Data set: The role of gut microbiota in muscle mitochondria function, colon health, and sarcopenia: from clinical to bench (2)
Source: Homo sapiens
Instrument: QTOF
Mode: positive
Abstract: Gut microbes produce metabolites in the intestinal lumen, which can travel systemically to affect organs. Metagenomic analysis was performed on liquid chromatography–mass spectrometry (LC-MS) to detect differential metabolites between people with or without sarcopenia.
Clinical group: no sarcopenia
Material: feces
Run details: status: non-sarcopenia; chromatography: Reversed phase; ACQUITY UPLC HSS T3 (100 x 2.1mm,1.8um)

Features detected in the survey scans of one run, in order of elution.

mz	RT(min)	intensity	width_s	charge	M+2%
307.166	1.91	2.7e2	2	-	-
257.113	1.91	4.4e2	3	-	-
115.953	1.91	3.9e2	35	-	-
283.123	1.91	3.6e2	2	-	-
195.149	1.92	6.4e2	6	-	-
243.170	1.92	6.2e2	6	-	-
156.076	1.92	4.4e2	5	-	-
308.170	1.92	3.8e2	4	-	-
61.527	1.92	3.7e2	8	-	-
254.108	1.92	2.9e2	2	-	-
126.067	1.93	5.2e2	2	-	-
290.170	1.93	5.1e2	5	-	-
56.966	1.93	4.3e2	66	-	-
128.951	1.93	4.0e2	44	-	-
199.096	1.93	3.3e2	3	-	-
220.097	1.94	5.8e2	10	-	-
250.118	1.94	5.2e2	6	-	-
263.140	1.94	4.9e2	9	-	-
221.092	1.95	5.6e2	13	-	-
237.124	1.95	5.5e2	8	-	-
174.092	1.96	5.2e2	6	-	-
390.653	1.96	4.9e2	5	2	-
221.128	1.96	4.8e2	7	-	-
200.106	1.96	4.2e2	9	-	-
233.129	1.96	4.1e2	2	-	-
194.118	1.96	3.7e2	4	-	-
237.098	1.96	7.7e2	2	-	-
264.134	1.96	4.5e2	3	-	-
198.043	1.96	3.7e2	2	-	-
308.118	1.97	5.9e2	7	-	-
201.102	1.97	5.4e2	7	-	-
112.991	1.97	4.4e2	3	-	-
260.159	1.98	4.1e2	3	-	-
252.122	1.98	4.0e2	12	-	-
377.191	1.98	3.5e2	8	-	-
208.133	1.99	1.0e3	4	-	-
260.092	1.99	9.4e2	6	-	-
164.107	1.99	8.8e2	7	-	-
194.104	1.99	7.1e2	3	-	-
209.130	1.99	5.1e2	6	-	-
226.108	2.00	4.8e2	14	-	-
274.107	2.00	3.5e2	3	-	-
309.144	2.00	2.8e2	4	-	-
223.144	2.00	9.2e2	11	-	-
197.128	2.00	5.8e2	6	-	-
279.134	2.00	5.8e2	11	-	-
251.103	2.00	3.5e2	3	-	-
86.061	2.01	6.8e2	5	-	-
238.107	2.01	4.1e2	14	-	-
297.144	2.01	3.8e2	5	-	-
253.153	2.01	3.8e2	5	-	-
361.174	2.01	3.3e2	2	-	-
380.189	2.01	3.1e2	3	-	-
112.086	2.01	2.6e2	4	-	-
182.079	2.02	9.1e2	4	-	-
69.994	2.02	8.5e2	56	-	-
164.053	2.02	4.8e2	10	-	-
278.102	2.02	3.9e2	6	-	-
78.023	2.02	3.4e2	11	-	-
160.097	2.03	9.0e2	4	-	-
170.996	2.03	5.5e2	3	-	-
190.049	2.03	4.3e2	7	-	-
160.134	2.03	3.5e2	4	-	-
107.967	2.03	3.5e2	10	-	-
215.990	2.03	3.0e2	8	-	-
258.067	2.05	5.5e2	3	-	-
267.133	2.05	5.1e2	17	-	-
146.117	2.05	5.1e2	5	-	-
213.123	2.05	4.8e2	5	-	-
184.097	2.05	4.8e2	7	-	-
272.937	2.05	4.2e2	72	-	-
222.076	2.05	4.1e2	5	-	-
142.087	2.05	3.3e2	3	-	-
235.108	2.05	8.7e2	7	-	-
90.056	2.05	3.7e2	2	-	-
262.109	2.05	2.9e2	5	-	-
81.034	2.06	9.8e2	12	-	-
202.108	2.06	5.7e2	4	-	-
305.149	2.06	2.9e2	3	-	-
128.951	2.06	2.8e2	8	-	-
250.166	2.07	5.1e2	3	-	-
397.197	2.07	3.1e2	2	-	-
87.044	2.07	2.5e2	5	-	-
391.207	2.08	1.0e3	4	-	-
94.041	2.08	4.2e2	5	-	-
259.144	2.08	3.7e2	2	-	-
259.939	2.08	3.0e2	7	-	-
214.140	2.08	2.7e2	2	-	-
224.090	2.09	4.0e2	6	-	-
209.129	2.09	3.4e2	3	-	-
189.026	2.09	3.3e2	3	-	-
204.069	2.10	9.1e2	3	-	-
319.129	2.10	8.3e2	5	-	-
255.134	2.10	5.9e2	7	-	-
267.170	2.10	3.5e2	4	-	-
181.086	2.10	3.3e2	7	-	-
297.102	2.10	3.1e2	5	-	-
248.128	2.10	2.5e2	2	-	-
295.164	2.10	5.1e2	2	-	-
122.964	2.10	4.7e2	92	-	-
345.212	2.10	3.5e2	2	-	-
282.144	2.10	3.1e2	2	-	-
322.130	2.10	2.7e2	3	-	-
409.146	2.11	8.7e2	3	-	-
306.181	2.11	7.0e2	4	-	-
312.202	2.11	5.7e2	3	-	-
254.102	2.11	4.8e2	23	-	-
452.176	2.11	3.8e2	7	-	-
216.088	2.11	3.4e2	4	-	-
126.999	2.11	3.3e2	14	-	-
293.149	2.11	3.2e2	3	-	-
61.527	2.11	2.9e2	3	-	-
218.081	2.12	1.1e3	4	-	-
234.134	2.12	6.7e2	4	-	-
194.118	2.12	3.5e2	5	-	-
113.060	2.12	3.4e2	8	-	-
217.038	2.12	2.4e2	4	-	-
294.135	2.13	3.3e2	2	-	-
349.175	2.14	1.0e3	3	-	-
239.140	2.14	6.1e2	4	-	-
311.073	2.14	4.1e2	2	-	-
70.943	2.14	3.7e2	7	-	-
116.070	2.14	3.1e2	2	-	-
238.143	2.15	3.5e2	3	-	-
334.186	2.15	7.5e2	3	-	-
204.102	2.15	3.8e2	4	-	-
141.005	2.15	3.5e2	10	-	-
255.612	2.15	3.4e2	2	-	-
138.019	2.15	2.9e2	2	-	-
206.118	2.16	4.9e2	9	-	-
253.152	2.17	8.5e2	3	-	-
236.093	2.17	6.2e2	6	-	-
132.102	2.17	3.5e2	3	-	-
223.107	2.17	3.1e2	4	-	-
457.131	2.18	5.8e2	5	-	-
290.139	2.18	4.5e2	7	-	-
142.954	2.18	3.1e2	10	-	-
309.144	2.18	2.5e2	6	-	-
238.071	2.19	7.5e2	5	-	-
274.107	2.19	7.1e2	4	-	-
289.119	2.19	3.5e2	5	-	-
331.196	2.19	3.3e2	2	-	-
319.166	2.19	3.3e2	4	-	-
68.995	2.20	7.1e2	61	-	-
280.128	2.20	5.2e2	5	-	-
127.039	2.20	4.6e2	10	-	-
304.187	2.20	4.0e2	3	-	-
97.065	2.20	3.8e2	4	-	-
118.086	2.20	3.1e2	4	-	-
275.149	2.20	4.9e2	4	-	-
141.091	2.20	4.8e2	8	-	-
148.112	2.20	3.4e2	4	-	-
270.192	2.20	2.8e2	4	-	-
95.061	2.21	9.3e2	3	-	-
83.050	2.21	8.2e2	3	-	-
112.087	2.21	7.4e2	3	-	-
289.155	2.21	6.8e2	4	-	-
103.040	2.21	4.9e2	2	-	-
220.117	2.21	4.7e2	4	-	-
286.165	2.21	4.0e2	3	-	-
160.133	2.21	3.7e2	4	-	-
184.079	2.21	3.7e2	6	-	-
228.100	2.21	3.2e2	3	-	-
263.140	2.21	2.9e2	10	-	-
292.159	2.21	2.7e2	3	-	-
220.096	2.21	2.4e2	6	-	-
237.124	2.22	8.3e2	4	-	-
255.133	2.22	7.2e2	3	-	-
194.039	2.22	4.5e2	6	-	-
277.118	2.22	3.9e2	10	-	-
254.150	2.22	3.6e2	2	-	-
123.080	2.22	3.0e2	4	-	-
190.988	2.22	2.8e2	3	-	-
208.134	2.23	3.7e2	6	-	-
195.112	2.24	5.2e2	2	-	-
78.023	2.24	3.5e2	11	-	-
302.206	2.24	3.3e2	3	-	-
158.082	2.24	3.1e2	2	-	-
258.112	2.25	9.2e2	4	-	-
239.175	2.25	8.7e2	3	-	-
245.089	2.25	6.1e2	3	-	-
262.108	2.25	5.7e2	5	-	-
292.118	2.25	5.3e2	5	-	-
112.076	2.25	4.2e2	2	-	-
157.085	2.25	4.0e2	3	-	-
313.133	2.25	9.7e2	5	-	-
184.133	2.25	9.1e2	4	-	-
288.123	2.25	5.9e2	6	-	-
218.117	2.25	3.8e2	4	-	-
241.069	2.25	3.5e2	5	-	-
251.139	2.26	4.9e2	11	-	-
222.075	2.26	4.7e2	6	-	-
158.937	2.26	3.4e2	18	-	-
100.944	2.26	2.7e2	5	-	-
190.050	2.27	7.7e2	3	-	-
246.009	2.27	6.9e2	3	-	-
283.127	2.27	5.9e2	5	-	-
139.075	2.27	5.7e2	41	-	-
223.145	2.27	3.6e2	2	-	-
126.999	2.27	3.2e2	5	-	-
128.107	2.28	7.0e2	3	-	-
235.144	2.28	4.5e2	2	-	-
293.156	2.28	4.0e2	5	-	-
240.134	2.28	4.0e2	2	-	-
327.149	2.28	2.9e2	3	-	-
285.135	2.28	2.9e2	2	-	-
210.114	2.28	2.8e2	4	-	-
391.204	2.29	4.5e2	2	-	-
212.128	2.29	4.1e2	2	-	-
193.084	2.29	3.6e2	3	-	-
81.017	2.29	2.9e2	5	-	-
238.107	2.30	6.5e2	4	-	-
333.181	2.30	5.7e2	5	-	-
246.112	2.30	4.8e2	8	-	-
69.516	2.30	3.7e2	11	-	-
272.232	2.30	3.5e2	2	-	-
142.087	2.30	3.1e2	2	-	-
257.099	2.30	3.0e2	5	-	-
253.127	2.30	6.8e2	2	-	-
181.095	2.30	5.7e2	2	-	-
229.133	2.30	4.7e2	3	-	-
160.097	2.30	4.1e2	7	-	-
138.092	2.30	4.0e2	2	-	-
77.039	2.30	3.5e2	5	-	-
283.078	2.30	3.2e2	4	-	-
122.096	2.31	7.6e2	5	-	-
278.063	2.31	3.9e2	2	-	-
266.115	2.31	2.8e2	4	-	-
270.192	2.31	2.5e2	3	-	-
323.121	2.32	5.3e2	4	-	-
86.061	2.32	5.0e2	6	-	-
301.138	2.32	3.8e2	3	-	-
309.144	2.32	3.6e2	3	-	-
214.050	2.33	7.1e2	2	-	-
174.059	2.33	5.7e2	3	-	-
132.048	2.33	4.4e2	2	-	-
303.135	2.33	3.9e2	3	-	-
225.076	2.33	3.6e2	2	-	-
378.118	2.34	5.6e2	3	-	-
250.144	2.34	5.3e2	6	-	-
391.205	2.34	5.0e2	12	-	-
255.132	2.34	4.9e2	5	-	-
265.155	2.34	3.5e2	3	-	-
150.085	2.35	8.0e2	4	-	-
319.165	2.35	5.7e2	8	-	-
137.060	2.35	5.2e2	11	-	-
163.117	2.35	4.9e2	2	-	-
91.015	2.35	3.3e2	8	-	-
457.129	2.35	3.2e2	6	-	-
130.159	2.35	3.0e2	5	-	-
218.139	2.35	7.2e2	3	-	-
164.123	2.35	3.9e2	2	-	-
252.086	2.35	3.4e2	4	-	-
340.139	2.36	5.8e2	3	-	-
285.133	2.36	5.5e2	5	-	-
148.107	2.36	3.4e2	2	-	-
291.135	2.36	2.6e2	4	-	-
347.126	2.37	9.9e2	3	-	-
233.166	2.37	8.7e2	5	-	-
255.115	2.37	4.6e2	6	-	-
160.076	2.37	4.4e2	5	-	-
223.096	2.37	2.6e2	6	-	-
309.191	2.38	7.0e2	6	-	-
133.086	2.38	6.1e2	2	-	-
144.081	2.38	5.6e2	3	-	-
299.196	2.38	5.0e2	3	-	-
159.092	2.38	4.9e2	3	-	-
310.129	2.38	3.2e2	3	-	-
89.060	2.39	5.4e2	2	-	-
236.092	2.39	5.1e2	4	-	-
254.140	2.39	4.3e2	2	-	-
277.154	2.39	4.2e2	2	-	-
231.170	2.40	9.9e2	4	-	-
332.120	2.40	4.6e2	3	-	-
174.149	2.40	4.2e2	3	-	-
185.012	2.40	7.9e2	3	-	-
425.191	2.40	7.8e2	5	-	-
197.080	2.40	4.9e2	24	-	-
146.117	2.40	4.9e2	4	-	-
250.116	2.40	3.6e2	3	-	-
138.092	2.40	3.5e2	2	-	-
252.123	2.40	3.4e2	3	-	-
279.134	2.40	3.4e2	5	-	-
325.186	2.41	1.0e3	5	-	-
127.075	2.41	5.2e2	56	-	-
259.997	2.41	3.2e2	2	-	-
331.950	2.41	3.2e2	6	-	-
115.955	2.41	2.6e2	9	-	-
317.207	2.42	1.1e3	3	-	-
284.149	2.42	8.9e2	6	-	-
119.073	2.42	7.2e2	2	-	-
199.095	2.42	5.1e2	45	-	-
155.070	2.42	5.1e2	31	-	-
118.066	2.42	4.9e2	5	-	-
323.160	2.42	4.7e2	5	-	-
303.096	2.42	4.6e2	3	-	-
91.055	2.42	4.4e2	4	-	-
128.070	2.42	4.0e2	2	-	-
97.065	2.43	4.2e2	14	-	-
209.164	2.43	3.6e2	3	-	-
279.207	2.44	6.0e2	3	-	-
247.108	2.44	4.5e2	4	-	-
141.007	2.44	3.4e2	4	-	-
213.043	2.45	5.7e2	2	-	-
325.143	2.45	3.9e2	2	-	-
209.128	2.45	1.0e3	5	-	-
309.036	2.45	6.6e2	3	-	-
391.144	2.45	6.1e2	3	-	-
324.145	2.45	3.2e2	5	-	-
77.039	2.45	2.8e2	10	-	-
263.139	2.46	4.7e2	12	-	-
276.123	2.46	4.3e2	6	-	-
127.039	2.46	3.4e2	2	-	-
243.086	2.46	3.2e2	2	-	-
201.075	2.47	6.1e2	2	-	-
223.058	2.47	4.7e2	2	-	-
332.149	2.47	4.3e2	3	-	-
232.096	2.47	4.0e2	3	-	-
84.081	2.47	3.6e2	11	-	-
249.123	2.48	7.2e2	4	-	-
279.180	2.48	5.6e2	2	-	-
268.165	2.48	4.8e2	2	-	-
181.072	2.48	4.4e2	2	-	-
111.984	2.48	2.7e2	5	-	-
216.122	2.49	5.4e2	2	-	-
85.065	2.49	4.1e2	2	-	-
96.962	2.49	2.7e2	8	-	-
192.138	2.50	8.0e2	5	-	-
241.106	2.50	4.9e2	7	-	-
295.165	2.50	4.8e2	9	-	-
218.117	2.50	3.1e2	2	-	-
186.149	2.50	1.0e3	3	-	-
548.216	2.50	5.9e2	4	-	-
178.086	2.51	3.7e2	2	-	-
311.159	2.51	2.8e2	2	-	-
262.981	2.52	3.6e2	12	-	-
375.191	2.52	3.4e2	2	-	-
100.076	2.53	1.0e3	5	-	-
183.101	2.53	6.5e2	13	-	-
463.164	2.53	3.6e2	2	-	-
225.111	2.53	3.3e2	7	-	-
153.980	2.53	3.3e2	11	-	-
272.232	2.54	5.8e2	3	-	-
195.064	2.54	3.6e2	6	-	-
230.128	2.54	9.2e2	3	-	-
266.138	2.54	7.6e2	3	-	-
263.142	2.54	4.6e2	4	-	-
339.194	2.54	4.5e2	4	-	-
130.159	2.54	3.6e2	10	-	-
317.114	2.54	3.2e2	6	-	-
120.081	2.55	5.3e2	5	-	-
239.089	2.55	4.0e2	35	-	-
281.149	2.55	4.0e2	8	-	-
107.967	2.55	3.1e2	4	-	-
126.999	2.55	2.9e2	2	-	-
150.128	2.56	1.0e3	10	-	-
228.123	2.56	6.7e2	3	-	-
255.121	2.56	3.6e2	8	-	-
185.116	2.56	3.0e2	3	-	-
211.096	2.57	9.3e2	41	-	-
214.122	2.57	7.7e2	4	-	-
313.154	2.57	6.9e2	3	-	-
302.196	2.57	4.4e2	5	-	-
309.182	2.57	4.3e2	2	-	-
190.050	2.57	3.7e2	5	-	-
314.206	2.57	3.7e2	3	-	-
324.145	2.57	3.5e2	4	-	-
267.133	2.58	6.2e2	7	-	-
283.201	2.58	4.6e2	2	-	-
239.126	2.58	4.4e2	13	-	-
176.106	2.58	3.4e2	3	-	-
337.139	2.58	3.2e2	6	-	-
261.130	2.58	3.0e2	4	-	-
367.150	2.59	6.0e2	6	-	-
326.037	2.59	5.0e2	3	-	-
366.238	2.59	8.6e2	4	-	-
218.128	2.59	5.7e2	3	-	-
141.005	2.59	3.5e2	11	-	-
97.065	2.59	3.2e2	4	-	-
69.516	2.60	4.2e2	12	-	-
317.149	2.60	3.9e2	2	-	-
326.123	2.60	3.9e2	4	-	-
126.022	2.60	3.3e2	17	-	-
91.055	2.60	2.9e2	6	-	-
308.112	2.61	1.1e3	3	-	-
314.180	2.61	9.9e2	3	-	-
213.112	2.61	8.0e2	48	-	-
267.168	2.62	3.9e2	2	-	-
205.097	2.62	2.7e2	5	-	-
293.197	2.63	9.5e2	3	-	-
290.140	2.63	5.8e2	2	-	-
214.109	2.63	5.3e2	3	-	-
309.191	2.63	5.3e2	3	-	-
253.068	2.63	4.6e2	2	-	-
331.949	2.63	2.8e2	4	-	-
285.143	2.64	7.2e2	3	-	-
114.092	2.64	4.6e2	7	-	-
243.170	2.64	4.5e2	2	-	-
248.092	2.64	8.3e2	6	-	-
320.197	2.64	7.5e2	4	-	-
